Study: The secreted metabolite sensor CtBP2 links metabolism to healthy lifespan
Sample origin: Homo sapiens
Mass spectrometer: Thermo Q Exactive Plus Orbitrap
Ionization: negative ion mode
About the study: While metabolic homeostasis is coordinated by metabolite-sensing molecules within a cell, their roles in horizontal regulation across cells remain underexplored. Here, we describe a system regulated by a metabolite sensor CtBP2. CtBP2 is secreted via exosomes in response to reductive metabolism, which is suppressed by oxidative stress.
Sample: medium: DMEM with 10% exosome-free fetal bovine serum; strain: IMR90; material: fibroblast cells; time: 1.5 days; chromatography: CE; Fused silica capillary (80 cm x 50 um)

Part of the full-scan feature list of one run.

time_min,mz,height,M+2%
7.72,216.928,9.4e3,-
7.72,432.856,9.0e3,-
7.72,254.913,5.3e3,-
7.72,314.905,5.1e3,-
7.72,76.970,1.9e4,-
7.72,512.822,1.8e4,-
7.72,334.879,1.4e4,-
7.72,412.882,6.5e3,-
7.72,352.890,5.5e3,-
7.72,414.845,5.3e3,-
7.74,143.108,1.5e4,-
7.76,900.005,2.3e4,-
7.76,176.056,1.4e4,-
7.78,802.028,1.1e5,8
7.78,682.014,6.3e4,-
7.78,160.061,2.9e4,-
7.78,78.230,2.0e4,-
7.78,211.001,8.0e3,-
7.79,323.028,2.7e4,-
7.79,628.056,2.0e4,-
7.79,111.020,1.8e4,-
7.79,726.032,1.4e4,-
7.79,192.033,8.7e3,-
7.79,824.009,6.2e3,-
7.79,901.008,5.7e3,-
7.79,563.068,3.2e5,4
7.79,494.046,2.3e5,3
7.79,282.038,2.5e4,-
7.79,350.527,1.8e4,-
7.79,1007.592,1.2e4,-
7.79,151.520,9.6e3,-
7.79,75.635,7.3e3,-
7.79,617.064,7.1e3,-
7.80,293.070,1.3e4,-
7.80,1008.093,6.7e3,-
7.80,111.020,6.5e3,-
7.80,644.029,5.6e3,-
7.80,386.095,4.8e3,-
7.81,211.001,2.4e4,-
7.81,232.069,5.2e3,-
